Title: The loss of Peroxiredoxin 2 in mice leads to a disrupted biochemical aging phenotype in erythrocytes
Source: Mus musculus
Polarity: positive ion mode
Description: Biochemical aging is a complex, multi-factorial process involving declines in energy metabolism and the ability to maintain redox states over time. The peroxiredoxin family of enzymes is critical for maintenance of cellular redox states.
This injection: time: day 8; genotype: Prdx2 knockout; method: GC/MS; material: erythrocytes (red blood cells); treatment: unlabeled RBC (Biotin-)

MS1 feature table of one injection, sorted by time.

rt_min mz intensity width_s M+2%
8.80 216.3 7.3e4 2 -
8.81 299.1 7.0e4 3 -
8.83 131.2 1.7e5 1 -
8.83 363.2 1.3e5 1 -
8.83 274.2 1.2e5 1 -
8.83 114.3 1.1e5 1 -
8.83 140.1 1.0e5 1 -
8.83 244.0 9.9e4 1 -
8.83 99.3 9.5e4 1 -
8.83 203.6 8.4e4 2 -
8.83 84.1 4.0e5 1 20
8.83 244.9 3.4e5 1 -
8.83 148.2 3.4e5 1 -
8.83 129.1 2.9e5 1 -
8.83 100.1 2.6e5 1 -
8.83 218.2 2.4e5 1 -
8.83 149.1 2.3e5 1 -
8.83 72.0 2.3e5 2 -
8.83 56.1 2.2e5 1 -
8.83 133.0 2.1e5 1 -
8.83 204.2 2.0e5 1 -
8.83 348.4 1.8e5 1 -
8.83 347.9 1.6e5 1 -
8.83 132.1 1.6e5 1 -
8.83 146.4 1.5e5 2 -
8.83 59.1 1.3e5 2 -
8.83 55.1 1.3e5 1 -
8.83 76.0 1.1e5 2 -
8.83 58.1 1.1e5 4 -
8.83 229.2 1.1e5 1 -
8.83 71.0 1.1e5 2 -
8.83 258.2 1.0e5 1 26
8.83 158.0 1.0e5 1 -
8.83 154.9 9.8e4 1 -
8.83 115.1 9.6e4 1 -
8.83 113.2 9.5e4 2 -
8.83 57.1 9.1e4 1 -
8.83 320.2 8.8e4 1 -
8.83 219.1 8.0e4 2 -
8.83 65.9 7.7e4 1 -
